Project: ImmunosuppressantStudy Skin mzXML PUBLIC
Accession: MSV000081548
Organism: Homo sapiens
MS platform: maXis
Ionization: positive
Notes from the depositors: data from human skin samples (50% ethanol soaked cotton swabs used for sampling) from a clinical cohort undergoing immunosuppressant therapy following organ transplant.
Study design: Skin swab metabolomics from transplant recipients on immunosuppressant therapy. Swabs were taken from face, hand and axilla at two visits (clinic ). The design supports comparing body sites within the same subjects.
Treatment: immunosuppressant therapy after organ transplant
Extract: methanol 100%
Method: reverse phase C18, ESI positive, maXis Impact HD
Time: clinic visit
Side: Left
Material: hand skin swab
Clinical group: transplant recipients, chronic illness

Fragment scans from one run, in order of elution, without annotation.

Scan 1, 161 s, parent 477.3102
89.0588:80 90.0675:23 107.0748:32 133.0862:100 134.0906:21 151.0773:26 169.0855:37 175.0359:20 177.1127:66 197.0788:24 221.1395:33 230.0616:31 235.0864:23 239.1500:21 253.1131:42 265.1401:27 267.1556:43 279.1125:25 281.1390:37 304.0844:25 305.1131:25 327.1982:20 332.1335:26 419.3172:25 459.2828:17

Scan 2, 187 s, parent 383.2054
97.0650:6 101.0580:5 105.0607:6 107.0851:8 123.0435:5 132.0999:6 145.1061:6 150.0679:5 152.9580:6 155.0537:5 156.1385:52 162.0950:5 163.0268:5 166.0590:5 169.0544:6 175.9909:5 181.0033:8 183.1483:100 184.0949:5 184.1538:15 195.0226:5 198.0910:5 205.1240:10 206.9925:6 248.1421:11 249.0632:12 249.1417:9 250.1483:12 267.1213:5 284.1923:6 297.1010:6 307.1513:8 333.1721:6 381.1840:12 381.2269:12 383.2057:6

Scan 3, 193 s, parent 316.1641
91.0529:4 97.1035:6 103.0545:5 105.0705:9 107.0491:100 108.0513:6 111.0783:4 119.0875:5 121.0622:7 123.0806:11 125.0982:6 133.0645:45 145.1061:4 173.0826:5 178.0549:5 178.0815:4 182.0712:4 183.0857:5 186.1079:4 191.1100:5 194.0615:4 197.0916:4 199.0758:7 205.0909:5 211.0719:4 222.0672:5 223.0743:12 227.1258:6 232.0797:4 234.9930:4 236.9048:5 237.0956:4 238.0956:6 246.1145:4 259.1320:6 279.1460:12

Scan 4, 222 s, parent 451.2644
89.0578:8 105.0775:7 111.0910:7 133.1044:10 135.0460:8 149.0986:8 153.1428:8 163.1566:8 167.1057:16 173.1336:8 181.0838:8 191.1101:8 209.0865:8 209.9600:10 221.1173:11 229.1472:10 237.1502:13 249.1119:9 253.0612:9 255.1850:10 275.1634:8 284.1354:8 289.1387:8 289.1895:11 307.1453:12 319.1182:8 343.0995:8 375.1841:10 388.1145:8 391.2081:15 393.2256:13 420.8069:8 434.2560:10 435.2334:14 449.2511:26 451.2673:100

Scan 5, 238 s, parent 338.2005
94.0412:28 105.0689:28 123.0854:33 137.0551:26 139.0730:33 167.0542:30 167.0716:73 177.0995:35 188.9824:31 291.1501:33 311.0796:32 319.1813:38 336.2191:22 338.1995:100

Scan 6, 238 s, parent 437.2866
91.0564:8 101.0980:9 105.0709:8 121.0699:12 122.0712:16 127.1169:9 135.0756:9 139.0806:9 142.0161:11 142.0802:8 145.0945:10 151.1408:10 153.0885:13 157.1037:13 167.0661:10 181.0328:9 183.1072:8 189.1357:8 191.0714:9 193.1222:13 212.0951:12 233.1162:9 243.1700:8 275.1500:9 285.1700:9 294.1548:9 320.1469:12 361.2114:8 385.2773:9 405.0535:9 417.2113:11 417.2618:11 419.2785:21 435.2380:33 435.2692:56 437.2848:100

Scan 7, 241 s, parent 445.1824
81.0695:44 86.0717:53 95.0853:56 99.0449:73 107.0847:100 109.1009:58 110.1045:44 119.0899:45 121.0678:87 123.0813:62 124.0884:43 125.0939:57 135.0770:48 142.0993:48 143.1131:47 147.0428:53 151.0723:64 153.0892:97 163.0981:44 168.9949:49 181.0865:53 185.1340:86 187.1091:65 191.0330:51 193.1223:81 210.1851:44 218.0850:44 227.1298:55 229.0116:47 240.1127:45 247.1342:51 290.1623:43 393.2529:45 409.2206:81 429.2437:69 431.2383:100

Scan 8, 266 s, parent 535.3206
97.1055:10 102.0716:11 109.0685:9 116.0698:8 125.0620:11 125.0998:10 141.0875:11 145.1014:9 160.1235:10 163.0462:9 171.1271:10 175.1176:15 176.1099:9 180.1418:14 185.0787:10 189.1260:14 192.0805:9 197.1253:9 201.0959:9 206.1197:9 213.0962:12 244.1162:10 251.1672:9 259.1322:9 267.1303:10 269.1043:11 271.1521:9 327.1960:9 369.2419:9 442.1964:10 443.2650:9 461.2523:16 475.2577:14 506.3143:11 533.3066:27 535.3229:100

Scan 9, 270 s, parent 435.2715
93.0703:5 97.0897:6 99.0381:5 121.0721:5 123.0819:4 127.0226:5 130.0888:5 133.1044:4 139.0745:5 139.1105:6 145.0509:5 147.0460:5 149.0839:5 164.0735:5 167.0708:8 171.0800:7 183.0964:5 185.1176:6 187.0028:5 189.1054:6 189.1265:9 202.0570:5 227.1230:3 233.1162:9 245.1326:6 259.2137:5 291.1942:5 317.1692:3 321.1204:5 367.1093:5 371.1900:4 418.2632:3 419.2802:5 433.2563:19 433.3419:5 435.2699:100

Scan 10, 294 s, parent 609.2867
111.0470:9 113.0622:9 135.0813:9 136.0476:12 147.0872:16 151.0773:11 153.0927:15 171.1028:10 181.1375:9 185.0961:10 187.1174:10 209.0434:10 209.0788:27 211.1506:9 219.1009:11 222.1772:9 227.1261:24 239.1664:9 247.1437:13 265.0287:11 290.0980:10 321.1208:10 333.1651:11 337.2304:9 350.2223:11 360.2473:9 386.2556:10 409.2328:10 411.2497:10 423.1981:17 435.1935:21 537.3406:9 606.3004:16 607.3011:16 607.3351:24 609.2899:100

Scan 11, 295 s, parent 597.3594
103.0578:12 111.0817:9 123.0778:15 132.1020:8 140.1429:8 159.1191:9 165.0905:9 166.0976:10 167.1041:9 171.1366:10 173.1168:9 177.0229:8 179.0983:10 183.0643:9 184.0685:8 205.1231:14 219.1716:8 221.0714:9 226.1427:8 234.1941:8 236.1240:9 251.0252:9 265.1430:9 323.1891:9 336.2583:10 345.2535:11 353.1493:18 381.1104:9 385.2113:8 395.2029:8 401.2294:10 544.2641:8 579.3384:10 595.2985:11 595.3462:23 597.3578:100

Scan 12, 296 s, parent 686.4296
96.0549:4 107.0852:5 111.0029:6 127.1124:4 133.1022:6 137.0930:8 149.1012:5 166.0977:4 171.1380:100 172.1403:15 173.0875:5 189.0812:5 189.1133:7 195.0979:4 199.1296:5 223.0955:5 223.1252:5 249.1075:6 267.1890:5 275.0652:4 301.1399:5 313.0254:5 355.2416:5 370.2070:7 376.2317:5 381.1961:6 383.1192:4 400.2070:5 409.3821:7 449.2177:4 469.3391:4 472.1779:5 653.3378:6 669.4105:10 683.4213:11 684.3710:5

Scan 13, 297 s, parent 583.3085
84.0807:4 93.0664:4 125.0955:5 149.0909:4 163.1135:5 171.1063:6 171.1420:4 178.0710:4 183.1002:6 184.9905:4 197.0795:7 211.0940:13 213.1110:7 219.1363:5 227.1293:11 228.1301:10 245.0787:4 254.2412:4 259.1609:4 263.1694:4 293.1838:4 367.2128:4 373.2219:6 374.2257:4 387.2459:4 395.2040:31 396.2035:15 409.2245:28 410.2234:4 423.1267:4 423.1983:11 424.2064:9 437.2151:8 444.2593:4 581.3329:7 583.3094:100

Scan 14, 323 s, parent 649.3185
95.0889:7 119.0864:7 125.0972:13 146.1058:7 147.1161:12 159.0995:9 163.1108:10 169.1217:7 175.0362:7 179.1054:11 189.1108:7 199.0901:7 207.1053:8 211.1418:14 219.1431:8 227.1262:13 245.1411:11 249.1106:19 319.2143:8 337.2229:7 343.1659:7 374.1715:7 381.2370:8 387.2407:7 423.1946:16 424.2031:11 425.2486:10 439.2305:9 461.2117:23 462.2118:13 475.2270:11 567.3474:10 647.3000:9 647.3548:12 647.4099:12 649.3197:100

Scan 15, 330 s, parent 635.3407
131.0949:7 133.0999:7 149.0939:7 163.1135:7 164.0763:14 171.0992:10 182.1306:7 189.1118:15 197.0835:7 209.1201:16 227.1271:15 229.1414:7 249.1093:52 250.1130:9 283.1543:8 287.1277:7 335.2148:8 343.2399:8 351.2129:12 355.1504:8 385.1723:8 407.2345:10 409.2213:16 411.2280:13 415.2265:15 421.2292:7 435.1893:8 445.2506:10 447.2372:13 448.2406:13 475.2260:11 477.2675:7 633.3115:7 633.3753:9 633.4212:10 635.3387:100

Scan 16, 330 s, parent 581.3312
97.0663:9 97.0997:25 105.0699:10 109.0935:11 121.0569:9 121.1030:16 125.0935:14 127.0766:9 137.0931:9 159.1136:16 165.0964:11 167.0692:13 183.1003:9 189.1086:12 195.0966:12 199.1676:35 200.1749:13 201.1327:10 205.0890:11 206.1741:12 211.0895:11 221.1159:13 224.1557:9 225.1586:9 227.1310:10 245.1255:10 331.1002:12 336.0941:10 363.1865:9 380.2325:9 393.2248:18 409.2264:14 421.2115:21 429.2276:10 579.3399:11 581.3272:100

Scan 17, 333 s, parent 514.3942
87.0463:9 89.0619:15 107.0903:8 109.0643:14 127.1461:9 133.0843:19 134.0864:8 135.1213:9 145.0989:9 155.1082:8 157.1112:8 163.1108:8 165.0910:9 165.1289:10 173.0733:9 177.1072:15 179.1072:12 185.1352:9 191.1817:9 195.1172:8 207.1329:10 211.0955:9 216.1980:8 223.1310:15 227.1309:13 231.1169:8 233.1497:8 251.1702:8 289.1725:9 330.1511:13 332.1914:9 379.2580:8 467.2617:100 468.2661:32 469.2661:8 511.7731:8

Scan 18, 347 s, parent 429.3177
55.9218:9 83.0521:10 95.0520:8 107.0686:11 109.1005:14 116.9597:8 124.0840:9 125.0620:8 131.9765:8 133.0654:9 135.0877:8 149.0277:7 157.0289:9 170.1307:11 173.1325:6 191.1113:9 217.1039:9 267.1401:10 305.1940:7 313.1979:8 324.3265:6 325.3262:13 331.2163:17 340.3276:8 347.1830:16 371.2996:11 393.1664:11 394.1710:9 405.1574:8 411.1642:6 427.2205:18 429.3199:100

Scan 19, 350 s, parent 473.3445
89.0584:9 91.0546:10 97.0683:17 111.0742:9 125.0597:8 125.0938:10 126.1042:9 129.0553:8 135.1191:7 138.1321:9 143.0695:9 145.0959:6 147.0848:8 151.1079:7 155.0711:8 183.1317:9 187.1500:12 212.1635:6 217.1405:6 227.1969:12 239.0462:8 253.1848:9 258.2834:9 267.1336:8 285.1827:6 286.1944:8 291.1572:11 313.2164:10 340.1550:8 347.2916:9 375.1914:10 467.2962:11 473.3444:100

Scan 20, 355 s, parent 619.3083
118.0846:4 125.0948:4 139.1146:5 143.1149:3 153.0935:4 171.0991:7 181.1215:4 189.1123:7 217.1468:7 223.1418:3 227.1298:11 228.1279:3 229.1397:3 245.1377:3 329.9525:3 336.9417:3 370.2261:3 387.2327:5 393.9749:9 397.2383:4 415.2328:8 433.2762:3 443.2594:6 444.2614:4 455.9855:3 467.2447:4 475.9958:5 477.9552:3 477.9929:8 499.3559:11 500.3661:4 539.9542:3 540.0062:20 540.3477:5 558.0196:7 619.3107:100

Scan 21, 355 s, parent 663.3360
88.0769:3 95.0482:3 107.0460:3 133.0514:3 133.0844:4 137.0273:3 149.0914:4 157.1023:3 171.1375:5 172.1263:3 173.1285:3 177.1687:3 181.1259:4 183.1170:5 184.0738:6 189.1115:4 207.1418:3 209.1172:4 209.1529:3 211.0754:4 227.1270:8 241.1572:7 287.1479:4 411.2444:3 417.2363:3 486.2867:3 487.2295:4 525.2640:3 543.3912:6 561.3949:5 562.4047:8 563.4047:7 582.4553:3 624.4296:3 661.3940:4 663.3354:100

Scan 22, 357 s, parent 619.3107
95.0851:3 109.1039:3 125.0992:5 126.0953:5 145.1039:3 171.1027:3 177.1145:4 189.1097:5 191.0772:3 213.1068:3 227.1284:10 245.1412:5 248.9837:3 269.9395:5 289.9432:4 293.2167:4 331.9538:5 348.2313:3 352.9407:3 373.9582:4 387.1602:3 393.9771:4 411.2624:3 416.0005:5 429.9880:5 443.2722:5 455.9852:6 475.9917:3 477.9853:7 499.3608:4 539.3512:6 540.0030:16 558.0170:7 568.3283:3 602.3570:3 619.3098:100

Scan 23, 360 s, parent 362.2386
83.0503:35 91.0566:25 99.0839:28 105.0342:100 105.0754:24 149.0113:21 163.0766:59 164.0748:14 197.9932:23 232.0671:16 249.1115:37 250.1144:26 264.1542:26 343.1692:26 362.2368:87

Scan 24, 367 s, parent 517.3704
87.0424:6 89.0588:10 99.0426:10 104.1087:6 125.0025:9 125.0961:5 133.0880:6 156.0894:6 174.0807:5 181.0703:5 184.0760:30 203.1142:6 227.1287:10 227.2002:100 228.2015:25 229.2066:6 230.2094:5 289.1399:5 299.1858:5 304.1396:6 311.2475:5 331.1774:8 347.1706:6 385.1888:5 435.2282:8 487.3307:9 503.3294:5 515.3214:5 515.3712:6 517.3745:31

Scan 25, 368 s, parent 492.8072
95.0855:11 99.0478:4 114.0703:4 119.0817:4 123.1142:6 133.0841:5 153.0667:6 155.0735:9 161.0951:4 163.1083:4 173.1388:4 177.1120:4 184.0723:8 221.1602:4 227.1998:100 228.2035:16 238.1049:4 249.1450:4 263.0788:4 279.2289:4 283.2231:4 284.1354:5 330.2055:4 331.1796:6 333.1904:4 347.1722:4 360.1866:4 383.1486:4 411.2212:4 419.2119:7 435.2156:4 481.2605:5 487.3172:6

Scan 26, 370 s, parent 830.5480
89.0596:5 92.0645:3 99.0402:3 128.0460:3 133.0862:17 151.0706:4 177.1141:5 199.0915:5 213.1114:8 227.1295:4 227.1999:100 228.2005:14 229.1421:4 229.2045:4 231.1240:11 236.9173:4 257.2485:5 277.1829:4 287.1427:4 301.2751:4 313.2737:9 369.2762:4 404.1926:4 427.2105:6 469.3545:8 640.3463:5 715.5204:4 732.5489:14 733.5464:8 737.4993:15 777.5009:5 813.5151:6 827.0347:4 827.4933:8 828.5235:5 830.5425:6

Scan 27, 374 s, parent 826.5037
87.0462:12 89.0625:11 111.0480:11 117.0521:8 121.0983:8 133.0852:23 145.1035:8 177.1102:10 221.1124:9 223.0979:8 227.1297:17 227.1995:100 229.1468:9 235.1545:8 239.1306:9 255.2311:48 262.1957:9 355.1281:8 374.2633:9 427.2049:9 437.2284:9 450.3653:11 453.2441:11 477.2923:9 488.3102:11 493.2292:9 505.2921:12 524.3092:8 581.3008:8 732.5544:14 773.5158:10 789.4001:10 823.4650:9 823.5047:18 824.4454:9 824.5311:8

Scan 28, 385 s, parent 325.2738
184.2057:7 186.2221:100 187.2253:9

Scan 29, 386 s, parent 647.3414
133.0862:7 142.9353:2 145.0871:3 151.0871:3 151.1092:3 153.1286:2 161.1281:4 165.1341:3 169.0856:2 172.1107:2 175.0935:2 184.0744:3 201.1468:2 205.1175:2 209.0867:2 227.1322:3 245.0818:2 251.0916:2 265.1617:3 269.1523:2 270.3166:2 287.1817:2 313.1770:2 315.2173:4 355.9288:2 381.2272:2 383.2128:2 407.2894:3 415.2445:2 527.3926:7 528.3898:3 536.3534:2 568.3856:2 589.3339:2 629.3750:2 647.3425:100

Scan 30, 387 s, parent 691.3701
87.0448:3 97.1037:3 99.0800:4 105.0691:3 109.1040:3 121.1009:4 125.0954:3 137.1253:3 151.1167:4 171.1064:4 173.1092:3 184.0709:7 215.0668:3 216.1868:3 227.1281:7 255.1675:3 287.1718:3 288.1412:3 293.1727:4 326.3789:10 327.3847:4 341.1809:3 359.1298:3 369.2306:4 403.2729:5 423.2828:3 468.3349:3 483.3545:4 487.2256:3 520.3333:3 571.4147:4 578.3490:3 591.4322:3 611.4133:3 689.4092:4 691.3680:100

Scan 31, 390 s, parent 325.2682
184.2061:8 186.2222:100 187.2250:9

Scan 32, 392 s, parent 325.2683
184.2062:8 186.2221:100 187.2253:8

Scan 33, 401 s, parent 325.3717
184.2061:7 186.2220:100 187.2251:8

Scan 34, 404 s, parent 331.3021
63.0866:7 91.0517:5 121.0986:6 123.0415:6 155.0515:7 186.2207:26 186.9187:7 187.2242:25 188.2298:17 189.2312:15 219.2160:7 240.2662:14 248.0370:7 270.3069:7 285.2551:8 326.3752:13 327.3797:19 328.3848:42 329.2127:7 329.3875:100

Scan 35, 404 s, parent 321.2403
46.1829:16 124.0427:18 184.2093:25 186.2215:100

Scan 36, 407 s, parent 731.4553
89.0627:3 95.0462:3 107.0840:3 121.0986:3 125.0987:3 133.0871:5 150.1047:3 155.1009:3 189.1086:3 209.1212:4 210.1419:3 222.1595:3 227.1296:11 231.1383:3 255.1851:3 255.2306:9 256.2299:3 257.2362:7 283.2624:17 284.2720:8 311.2556:3 326.3813:4 399.2593:4 447.1097:3 455.3374:3 569.3228:3 633.4520:41 634.4562:22 635.4576:4 655.3445:3 657.2426:3 663.3475:3 671.3936:3 687.4850:3 729.4565:5 731.4536:100

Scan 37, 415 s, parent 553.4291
119.0843:11 120.9868:9 121.1007:11 125.0932:9 139.0747:9 156.0423:11 169.1529:9 171.1062:17 183.1182:11 189.1472:12 193.0588:9 209.1183:10 245.1348:13 246.1366:9 255.2317:100 256.2351:29 285.0157:9 289.1050:10 289.1795:9 299.1370:11 319.1561:12 320.2221:9 337.1668:11 397.2007:9 417.2158:9 429.2604:9 459.2338:9 471.3654:28 472.3677:10 473.3583:12 479.3579:11 489.2491:9 509.2627:9 513.3469:9 550.6149:10 551.3859:26

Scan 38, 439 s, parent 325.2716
95.0859:9 184.2043:22 186.2226:100 187.2230:20 325.2696:70

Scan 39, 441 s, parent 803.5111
97.0624:5 119.0886:5 135.1185:6 151.0985:7 178.1069:5 184.0718:9 189.1130:8 216.1045:5 221.1358:7 241.1415:5 245.1303:5 247.1375:8 251.1649:7 253.1912:4 281.2456:6 283.2645:10 284.2651:20 285.2699:5 309.2854:6 311.2937:51 312.2964:8 351.2653:5 355.2453:4 375.2070:5 401.2264:4 507.2619:5 519.3337:5 637.4020:5 705.5099:8 706.5197:7 744.4561:5 766.4585:6 767.5016:7 800.5347:4 801.5923:5 803.5123:100

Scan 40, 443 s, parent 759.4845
89.0664:7 97.1153:8 125.0941:8 133.0879:11 134.0896:7 155.0678:7 175.1044:8 184.0753:24 189.1107:9 195.0978:8 227.1283:12 233.1497:10 239.1200:7 243.1337:8 247.1310:12 281.1122:7 283.2626:21 284.1320:8 284.2674:7 311.2957:56 312.2971:9 357.1964:8 367.2316:7 367.2846:8 397.2203:9 415.2400:9 417.2307:7 545.3514:8 661.4865:19 662.4877:7 666.5153:7 708.9162:7 745.4465:7 757.4433:7 757.5267:13 759.4830:100
